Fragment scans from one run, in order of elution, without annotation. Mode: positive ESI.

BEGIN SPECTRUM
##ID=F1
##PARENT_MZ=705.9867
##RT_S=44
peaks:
(705.9953,13)
(646.0204,12)
(645.0075,22)
(644.0126,100)
(602.0244,23)
(588.2971,9)
(584.7126,8)
(582.0156,9)
(577.3233,7)
(562.0350,8)
(559.9329,7)
(472.8986,8)
(275.1586,7)
(84.0503,14)
END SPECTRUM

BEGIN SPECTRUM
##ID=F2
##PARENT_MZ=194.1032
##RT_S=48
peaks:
(184.1133,18)
(176.9866,19)
(176.9550,18)
(174.0286,17)
(172.9583,23)
(171.9942,24)
(170.9529,30)
(164.9659,31)
(152.9393,19)
(151.9148,19)
(136.0235,20)
(135.0203,100)
(126.0091,23)
(81.0363,16)
END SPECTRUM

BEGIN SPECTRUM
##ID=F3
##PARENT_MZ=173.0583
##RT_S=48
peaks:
(173.0581,59)
(151.9086,10)
(149.9947,94)
(148.9237,11)
(142.0219,12)
(136.9123,12)
(132.8735,15)
(131.9785,100)
(131.9014,16)
(125.9597,9)
(114.0327,10)
(109.9811,12)
(103.9799,9)
(84.9285,99)
END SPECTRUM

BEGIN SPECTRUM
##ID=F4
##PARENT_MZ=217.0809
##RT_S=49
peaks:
(215.0397,49)
(195.0576,54)
(189.9595,53)
(186.9117,54)
(182.0651,61)
(177.9200,44)
(176.9863,100)
(153.1105,43)
(143.0702,43)
(132.9044,57)
(130.0121,49)
(116.9546,51)
(116.9022,48)
(113.9136,66)
END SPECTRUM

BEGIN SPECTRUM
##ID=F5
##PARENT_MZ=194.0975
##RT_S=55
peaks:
(194.0990,100)
(183.0158,10)
(180.8834,11)
(176.9806,11)
(163.9173,11)
(163.0112,10)
(155.9532,11)
(151.9267,16)
(149.0762,14)
(148.9935,17)
(135.0217,21)
(134.9168,10)
(133.0370,10)
(108.9347,11)
END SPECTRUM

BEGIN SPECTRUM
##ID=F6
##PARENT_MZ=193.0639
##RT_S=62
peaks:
(193.0649,65)
(178.9694,31)
(174.9679,47)
(174.0730,39)
(164.9646,91)
(152.9337,31)
(145.9521,44)
(141.9446,32)
(135.0887,39)
(135.0195,100)
(128.9940,35)
(128.9342,47)
(107.0171,41)
(89.0310,65)
END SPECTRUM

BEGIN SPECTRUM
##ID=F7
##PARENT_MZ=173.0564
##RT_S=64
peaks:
(173.0569,56)
(156.9365,9)
(150.9929,8)
(149.9901,42)
(148.9848,8)
(148.9556,8)
(132.9831,4)
(131.9797,100)
(131.9065,7)
(125.9573,5)
(121.9930,8)
(103.9805,6)
(90.9607,8)
(84.9287,19)
END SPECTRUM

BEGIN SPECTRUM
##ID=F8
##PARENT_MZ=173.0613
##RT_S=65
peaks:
(155.9569,9)
(154.1105,15)
(149.9911,56)
(148.9922,10)
(136.9030,9)
(132.9054,9)
(131.9798,100)
(131.9079,28)
(130.9071,12)
(126.9448,9)
(125.9598,14)
(89.8774,9)
(84.9271,25)
(80.9622,10)
END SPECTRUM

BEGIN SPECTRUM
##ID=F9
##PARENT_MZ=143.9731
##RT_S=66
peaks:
(143.9739,7)
(140.9232,6)
(128.0393,8)
(125.9606,8)
(122.9702,5)
(121.9959,16)
(106.9641,5)
(103.9789,9)
(98.0663,8)
(84.9287,100)
END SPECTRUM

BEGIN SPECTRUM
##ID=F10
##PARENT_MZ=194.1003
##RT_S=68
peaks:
(194.0987,100)
(175.1204,9)
(170.8825,10)
(161.9901,9)
(161.0824,12)
(161.0107,8)
(154.9172,8)
(150.9644,7)
(141.9474,10)
(136.0228,8)
(135.0216,18)
(110.9821,8)
(82.9043,8)
(76.8939,10)
END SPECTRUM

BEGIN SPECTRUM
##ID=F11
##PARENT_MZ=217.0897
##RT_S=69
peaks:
(217.0907,100)
(198.1572,9)
(192.9850,12)
(184.9751,7)
(184.0932,12)
(184.0295,9)
(181.0041,9)
(130.9780,9)
(117.9678,10)
(115.0511,10)
(112.9645,10)
(102.0611,12)
END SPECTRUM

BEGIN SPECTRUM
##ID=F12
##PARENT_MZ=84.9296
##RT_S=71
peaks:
(84.9280,100)
(84.0500,9)
(84.0134,25)
END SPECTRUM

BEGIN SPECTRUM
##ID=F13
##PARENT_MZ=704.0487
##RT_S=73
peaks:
(686.9661,4)
(645.9961,3)
(645.0166,10)
(644.0125,100)
(643.8447,4)
(622.0231,3)
(618.1465,4)
(578.5618,3)
(562.8514,4)
(348.8311,4)
(311.8836,4)
(293.0120,5)
(289.9955,4)
(83.0286,4)
END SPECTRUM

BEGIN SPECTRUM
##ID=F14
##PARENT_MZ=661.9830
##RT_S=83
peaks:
(659.9911,100)
(646.3740,9)
(642.0419,12)
(641.0040,12)
(622.0233,12)
(604.9719,10)
(540.0104,10)
(509.7689,9)
(495.2438,9)
(494.8602,10)
(446.8523,9)
(437.0025,12)
(408.9982,10)
(351.9404,11)
END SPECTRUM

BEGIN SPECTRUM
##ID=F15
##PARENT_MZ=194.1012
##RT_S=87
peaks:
(194.0990,100)
(179.0156,7)
(172.9386,7)
(170.9521,11)
(165.9205,7)
(158.9752,7)
(147.9547,8)
(135.0197,20)
(134.9162,14)
(116.9151,8)
(113.9125,7)
(102.9465,8)
(99.9590,6)
(89.0302,14)
END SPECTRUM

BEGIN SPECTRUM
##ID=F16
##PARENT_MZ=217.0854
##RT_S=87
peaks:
(217.0859,100)
(199.8833,16)
(199.0100,15)
(195.0004,18)
(188.0134,13)
(175.0525,12)
(174.9713,14)
(165.0285,21)
(143.0659,13)
(142.0244,14)
(133.9030,12)
(131.9037,12)
(125.9619,20)
(113.0322,13)
END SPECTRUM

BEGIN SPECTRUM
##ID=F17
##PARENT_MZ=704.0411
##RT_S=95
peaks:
(674.4421,4)
(646.0124,5)
(645.0233,12)
(644.0091,100)
(622.0114,5)
(602.0258,7)
(578.7564,4)
(542.9992,3)
(519.0047,3)
(472.8095,3)
(410.3768,3)
(408.7374,3)
(395.0757,3)
(270.9633,3)
END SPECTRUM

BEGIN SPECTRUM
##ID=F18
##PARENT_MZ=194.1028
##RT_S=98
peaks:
(194.0996,100)
(180.9386,4)
(180.0031,6)
(170.9438,6)
(149.9863,4)
(148.9550,4)
(146.0539,4)
(135.0206,23)
(134.0100,5)
(130.9788,4)
(122.0011,3)
(107.0220,5)
(94.9138,4)
(84.9287,4)
END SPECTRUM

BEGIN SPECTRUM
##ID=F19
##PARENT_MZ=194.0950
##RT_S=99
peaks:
(194.0975,100)
(152.9280,7)
(151.0733,4)
(148.9328,4)
(142.0237,5)
(135.0195,38)
(134.9159,7)
(131.9788,5)
(130.9743,5)
(126.9704,4)
(113.9351,5)
(107.9319,4)
(107.0211,10)
(84.9312,5)
END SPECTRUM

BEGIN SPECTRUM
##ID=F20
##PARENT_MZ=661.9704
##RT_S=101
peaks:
(659.9874,100)
(622.0278,33)
(617.9584,8)
(598.9960,10)
(563.2797,8)
(552.2627,7)
(527.9662,12)
(504.3204,10)
(484.9309,8)
(483.8595,8)
(447.7635,7)
(427.9312,8)
(426.0136,7)
(256.9227,11)
END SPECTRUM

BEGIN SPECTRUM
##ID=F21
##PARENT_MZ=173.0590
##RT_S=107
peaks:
(173.0575,100)
(155.0460,7)
(149.9911,90)
(149.9173,18)
(131.9793,76)
(131.9037,9)
(130.9088,8)
(129.0617,8)
(127.0485,9)
(125.9593,11)
(103.9809,7)
(90.8711,14)
(87.9900,7)
(80.9202,8)
END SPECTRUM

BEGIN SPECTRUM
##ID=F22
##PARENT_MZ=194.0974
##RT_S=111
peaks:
(194.1001,100)
(178.9697,6)
(175.9559,5)
(175.1012,5)
(171.0299,5)
(170.9500,5)
(164.9620,4)
(158.9729,4)
(153.9286,4)
(148.0132,5)
(135.0206,27)
(134.9798,6)
(119.0217,5)
(84.9292,8)
END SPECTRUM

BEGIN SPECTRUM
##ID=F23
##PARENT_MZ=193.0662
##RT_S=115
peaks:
(177.9929,38)
(175.9489,50)
(166.9653,32)
(158.9479,34)
(151.9536,34)
(151.9274,24)
(150.9125,29)
(146.9428,34)
(146.9124,26)
(135.0219,100)
(133.0394,34)
(128.9403,27)
(126.9748,45)
(117.0393,29)
END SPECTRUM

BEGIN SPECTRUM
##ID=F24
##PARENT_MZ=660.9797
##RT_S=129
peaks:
(635.8300,81)
(633.4064,100)
(622.0239,73)
(605.7856,81)
(589.9100,94)
(555.3738,96)
(537.8952,73)
(451.3680,85)
(442.2559,79)
(428.7525,94)
(425.8682,81)
(327.8743,77)
(324.8851,73)
(90.9454,94)
END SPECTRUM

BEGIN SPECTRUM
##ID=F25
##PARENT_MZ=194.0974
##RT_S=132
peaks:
(194.0981,100)
(189.0255,6)
(187.0488,9)
(184.0529,7)
(177.0910,7)
(176.9804,7)
(138.9430,12)
(137.0333,8)
(135.0215,27)
(134.9202,6)
(107.0180,6)
(102.9216,6)
(99.9590,6)
(84.9274,13)
END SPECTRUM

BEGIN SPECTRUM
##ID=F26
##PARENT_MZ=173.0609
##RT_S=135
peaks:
(173.0585,65)
(167.9373,7)
(162.0535,8)
(151.9204,7)
(149.9906,72)
(143.9752,8)
(139.9192,6)
(138.0128,7)
(131.9787,100)
(131.9048,12)
(121.9955,15)
(105.9970,7)
(87.9883,7)
(84.9291,23)
END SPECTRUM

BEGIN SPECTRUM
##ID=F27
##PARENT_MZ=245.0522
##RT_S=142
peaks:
(228.9354,51)
(225.0560,64)
(222.9086,60)
(204.8771,100)
(191.1130,49)
(187.0110,54)
(186.9028,53)
(182.1010,58)
(169.0645,65)
(148.9895,46)
(144.9660,50)
(129.0753,54)
(127.9784,54)
(124.0619,51)
END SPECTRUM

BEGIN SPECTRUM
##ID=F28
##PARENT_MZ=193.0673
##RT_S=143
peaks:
(193.0645,100)
(188.8898,27)
(180.9362,28)
(164.9638,37)
(152.9197,29)
(150.9403,32)
(150.0202,34)
(137.9372,35)
(135.0175,65)
(129.9754,25)
(115.9300,31)
(108.9627,27)
(107.0136,35)
(99.9594,32)
END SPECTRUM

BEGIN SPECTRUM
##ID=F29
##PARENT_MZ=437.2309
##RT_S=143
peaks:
(437.2335,100)
(435.0021,18)
(424.9137,16)
(422.0871,12)
(395.4071,22)
(387.8883,16)
(357.7813,14)
(296.8060,16)
(295.1872,17)
(291.9482,13)
(291.1220,12)
(276.8854,13)
(212.9275,13)
(171.0084,12)
END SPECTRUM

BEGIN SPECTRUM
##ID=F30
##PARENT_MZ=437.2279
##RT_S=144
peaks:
(437.2264,100)
(422.9738,8)
(393.9875,8)
(391.9982,8)
(380.8602,10)
(365.9825,8)
(352.8595,13)
(334.9526,7)
(303.8209,11)
(283.1356,7)
(281.1246,7)
(271.8747,7)
(183.0118,7)
(133.0084,9)
END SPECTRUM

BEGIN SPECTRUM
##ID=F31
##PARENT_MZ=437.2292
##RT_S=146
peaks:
(437.2304,100)
(435.0467,15)
(430.0715,13)
(415.4677,10)
(413.4704,11)
(403.0824,10)
(397.0185,10)
(385.3354,14)
(359.4056,12)
(356.0557,10)
(344.9488,17)
(296.9622,12)
(164.2097,12)
(121.9656,11)
END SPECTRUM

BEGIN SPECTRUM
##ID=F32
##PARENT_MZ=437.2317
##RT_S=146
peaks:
(437.2374,100)
(391.9664,14)
(377.0075,20)
(357.4212,19)
(344.9462,17)
(344.1131,16)
(325.9207,13)
(306.7956,14)
(273.0504,13)
(269.8060,14)
(184.9152,16)
(156.0113,15)
(97.0377,13)
(80.9146,12)
END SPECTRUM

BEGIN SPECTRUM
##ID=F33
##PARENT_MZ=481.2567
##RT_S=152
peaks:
(481.2557,100)
(458.9146,9)
(441.4982,7)
(430.8337,8)
(415.9815,7)
(413.8740,7)
(407.4312,6)
(391.3091,8)
(366.8926,6)
(351.8311,6)
(323.9558,9)
(275.3466,9)
(165.0668,6)
(111.0922,8)
END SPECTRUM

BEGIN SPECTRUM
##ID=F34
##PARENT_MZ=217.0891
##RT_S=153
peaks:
(217.0880,100)
(194.9818,7)
(190.9203,8)
(186.9030,11)
(178.9662,11)
(178.0421,8)
(157.0724,11)
(148.9904,13)
(136.8971,8)
(133.9060,9)
(130.9745,9)
(127.0178,12)
(112.9676,7)
(86.9255,12)
END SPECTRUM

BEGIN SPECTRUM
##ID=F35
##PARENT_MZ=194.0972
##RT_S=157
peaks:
(194.0987,100)
(170.9484,11)
(166.0667,7)
(160.8977,7)
(154.9481,7)
(152.9209,7)
(151.9897,7)
(148.9620,7)
(144.9743,8)
(135.0199,11)
(133.0395,7)
(125.9629,7)
(123.0881,9)
(109.9289,9)
END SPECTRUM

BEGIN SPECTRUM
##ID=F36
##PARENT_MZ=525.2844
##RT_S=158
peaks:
(525.2853,100)
(500.6586,8)
(496.5863,7)
(482.9749,6)
(441.3284,6)
(428.9515,11)
(411.8515,6)
(400.3661,6)
(377.7854,6)
(294.0627,7)
(268.1142,6)
(261.2974,6)
(222.9014,7)
(203.0047,7)
END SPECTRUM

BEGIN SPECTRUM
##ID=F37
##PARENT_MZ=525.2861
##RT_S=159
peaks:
(525.2855,100)
(514.2855,9)
(456.3781,6)
(447.9389,7)
(444.6521,6)
(436.9159,7)
(435.3887,8)
(409.9020,7)
(376.9565,6)
(364.4312,7)
(339.1506,6)
(319.8950,7)
(296.9357,6)
(259.9823,8)
END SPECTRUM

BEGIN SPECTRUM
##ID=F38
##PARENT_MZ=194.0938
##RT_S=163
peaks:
(194.0977,100)
(190.9357,6)
(188.9732,5)
(177.9858,5)
(177.9116,6)
(175.0910,5)
(156.9886,5)
(152.9226,5)
(148.9842,6)
(136.9099,8)
(135.0205,51)
(133.0674,6)
(107.9356,6)
(84.9283,5)
END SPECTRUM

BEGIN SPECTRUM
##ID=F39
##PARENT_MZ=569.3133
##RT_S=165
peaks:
(569.3171,100)
(528.4061,9)
(525.6953,7)
(504.9537,7)
(498.2991,8)
(489.9388,7)
(465.0331,7)
(454.8219,7)
(425.4763,8)
(385.7816,9)
(325.2271,7)
(310.1545,9)
(290.7921,8)
(178.8869,7)
END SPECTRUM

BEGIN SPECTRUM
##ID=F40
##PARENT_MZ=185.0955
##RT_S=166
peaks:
(185.0973,100)
(181.9284,9)
(178.9752,8)
(172.0207,11)
(163.9253,11)
(162.9324,7)
(156.9852,10)
(145.0816,20)
(133.9925,8)
(128.9262,8)
(127.9471,8)
(127.9305,8)
(98.9383,9)
(84.9286,14)
END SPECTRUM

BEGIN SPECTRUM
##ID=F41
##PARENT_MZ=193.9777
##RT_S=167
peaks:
(180.9519,53)
(179.9221,51)
(177.9866,49)
(172.0530,53)
(144.9944,45)
(136.0202,57)
(135.0174,86)
(134.9163,48)
(133.9392,45)
(114.0031,39)
(113.9124,39)
(107.0213,43)
(89.0291,52)
(84.9283,100)
END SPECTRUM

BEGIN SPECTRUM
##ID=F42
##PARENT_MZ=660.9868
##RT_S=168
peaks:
(660.9892,59)
(611.4180,76)
(603.7819,76)
(596.1163,96)
(589.2686,71)
(560.3741,85)
(478.4719,59)
(474.7957,60)
(433.9134,59)
(415.3355,78)
(340.8456,78)
(300.8901,57)
(222.8790,57)
(162.8947,100)
END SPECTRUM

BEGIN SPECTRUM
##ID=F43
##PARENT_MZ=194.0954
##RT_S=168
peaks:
(194.0988,100)
(190.9984,6)
(172.9887,7)
(170.9514,9)
(149.0730,9)
(146.9901,8)
(146.9132,6)
(135.0184,79)
(130.9801,5)
(121.0735,11)
(121.0432,9)
(108.9429,9)
(99.9570,7)
(84.9286,7)
END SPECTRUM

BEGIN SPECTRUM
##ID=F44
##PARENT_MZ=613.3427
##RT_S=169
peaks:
(613.3375,100)
(610.3378,18)
(608.6368,13)
(565.0476,10)
(562.7836,12)
(550.7814,11)
(533.6664,14)
(522.8834,14)
(478.8755,12)
(380.9298,10)
(377.9826,15)
(354.2718,14)
(336.0880,12)
(186.9366,12)
END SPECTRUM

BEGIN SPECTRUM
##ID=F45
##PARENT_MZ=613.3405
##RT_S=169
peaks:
(613.3375,100)
(610.3428,16)
(539.7693,12)
(536.7507,8)
(413.9774,9)
(413.4366,7)
(410.9282,7)
(358.8640,7)
(347.9268,8)
(337.7585,10)
(328.9463,9)
(298.8881,8)
(250.8858,8)
(216.9022,10)
END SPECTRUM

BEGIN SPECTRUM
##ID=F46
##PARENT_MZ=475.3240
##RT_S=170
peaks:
(475.3201,100)
(464.9510,8)
(449.8473,10)
(433.0501,9)
(409.0285,8)
(390.0289,9)
(358.8540,8)
(338.9013,8)
(322.9216,8)
(321.1104,9)
(317.0449,13)
(227.0363,8)
(185.0227,8)
(168.9982,9)
END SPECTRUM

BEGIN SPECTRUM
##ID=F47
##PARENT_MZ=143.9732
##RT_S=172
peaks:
(143.9708,12)
(131.9377,10)
(127.9514,10)
(121.9944,100)
(103.9812,38)
(84.9290,38)
END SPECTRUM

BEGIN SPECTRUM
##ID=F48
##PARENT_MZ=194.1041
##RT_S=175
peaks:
(189.8601,16)
(176.9881,37)
(176.0637,16)
(174.0444,17)
(171.0484,39)
(170.9522,24)
(154.9125,21)
(152.9390,53)
(152.9091,20)
(151.9248,20)
(148.9904,21)
(135.0197,100)
(99.9616,34)
(84.9297,18)
END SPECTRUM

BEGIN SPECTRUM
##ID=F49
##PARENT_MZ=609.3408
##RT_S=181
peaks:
(609.3409,100)
(573.4537,10)
(562.9672,8)
(548.4101,10)
(499.8645,14)
(493.5912,8)
(476.9624,8)
(409.0140,8)
(399.7544,9)
(383.8211,10)
(360.8463,8)
(333.0092,8)
(144.0516,9)
(141.0351,10)
END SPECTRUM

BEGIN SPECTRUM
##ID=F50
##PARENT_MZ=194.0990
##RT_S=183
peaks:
(194.0986,100)
(173.9607,7)
(171.0031,10)
(169.9965,12)
(168.9889,12)
(166.9571,8)
(164.9670,9)
(162.9413,7)
(152.9381,9)
(138.0393,12)
(136.0223,9)
(135.9993,7)
(135.0200,27)
(108.9421,10)
END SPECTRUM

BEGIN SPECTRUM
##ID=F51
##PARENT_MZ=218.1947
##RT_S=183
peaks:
(218.1929,93)
(216.0297,25)
(213.9967,21)
(186.0310,37)
(176.9866,100)
(162.9086,21)
(155.0886,28)
(130.9766,58)
(128.9575,31)
(127.0869,21)
(127.0667,35)
(124.9901,22)
(108.9392,28)
(97.0383,31)
END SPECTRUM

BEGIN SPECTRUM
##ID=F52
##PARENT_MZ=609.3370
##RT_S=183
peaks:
(609.3367,100)
(590.5101,10)
(500.8391,11)
(495.9836,12)
(492.8987,9)
(479.1879,10)
(448.9075,11)
(441.0129,10)
(243.8727,14)
(232.8010,10)
(224.8271,9)
(210.9237,10)
(194.0095,10)
(183.0051,13)
END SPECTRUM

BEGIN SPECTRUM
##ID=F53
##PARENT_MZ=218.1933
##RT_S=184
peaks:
(218.1953,100)
(214.8807,9)
(192.9265,8)
(189.9560,6)
(184.9710,8)
(177.9345,8)
(176.9848,9)
(173.0031,8)
(168.9432,10)
(166.9294,10)
(165.9621,6)
(129.9555,6)
(113.0348,11)
(101.0329,10)
END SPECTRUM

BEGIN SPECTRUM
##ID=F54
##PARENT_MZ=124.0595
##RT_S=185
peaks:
(124.0601,100)
(113.9318,4)
(107.9819,9)
(101.0009,7)
(99.9166,11)
(90.9581,7)
(84.9272,16)
(78.9513,7)
END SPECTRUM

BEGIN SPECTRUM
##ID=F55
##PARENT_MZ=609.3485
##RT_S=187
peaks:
(607.3425,90)
(571.6623,71)
(568.2590,76)
(536.7829,90)
(491.4565,90)
(491.2675,84)
(487.8474,76)
(461.4188,100)
(429.8916,92)
(409.0914,78)
(277.7901,71)
(276.0443,78)
(269.3007,86)
(180.8655,75)
END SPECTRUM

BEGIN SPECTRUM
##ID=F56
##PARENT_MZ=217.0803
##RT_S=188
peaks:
(215.0763,42)
(212.7720,50)
(194.9976,100)
(193.9538,83)
(192.9801,43)
(192.9155,43)
(167.0233,53)
(164.0077,44)
(151.9505,45)
(134.0629,43)
(133.9031,88)
(113.9061,47)
(84.9294,43)
(79.0233,39)
END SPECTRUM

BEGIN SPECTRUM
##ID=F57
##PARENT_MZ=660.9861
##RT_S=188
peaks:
(660.9858,100)
(620.1062,81)
(546.8227,100)
(515.1754,71)
(498.0203,75)
(432.9641,88)
(431.1041,77)
(346.7947,77)
(286.9948,73)
(271.9401,81)
(246.8755,73)
(198.9362,73)
(196.9556,77)
(193.0925,71)
END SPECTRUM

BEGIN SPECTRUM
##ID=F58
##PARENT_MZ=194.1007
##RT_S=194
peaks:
(194.1001,100)
(184.9664,7)
(176.9907,10)
(167.9604,6)
(163.0384,8)
(161.0238,8)
(160.9645,6)
(153.9333,8)
(135.0180,21)
(133.9447,7)
(130.9740,11)
(125.9607,6)
(98.9470,12)
(84.9286,21)
END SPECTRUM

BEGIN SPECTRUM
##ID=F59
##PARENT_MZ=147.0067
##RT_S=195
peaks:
(147.0089,42)
(133.9859,9)
(133.9340,8)
(123.9889,100)
(123.9405,4)
(122.9971,6)
(121.9996,8)
(120.9632,6)
(105.9757,52)
(92.9539,6)
END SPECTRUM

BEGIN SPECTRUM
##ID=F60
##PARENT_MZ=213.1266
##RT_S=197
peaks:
(213.1229,100)
(197.0953,10)
(195.1084,17)
(193.9571,10)
(176.9842,12)
(168.9313,8)
(168.8525,15)
(146.9233,11)
(144.0271,10)
(143.9682,12)
(131.9051,11)
(125.9604,71)
(84.9307,10)
(82.9131,13)
END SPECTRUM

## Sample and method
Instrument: maXis
Run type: blank
Study: 20200205 FecalKit LCMS Evaluation
Keywords: fecal, swabs
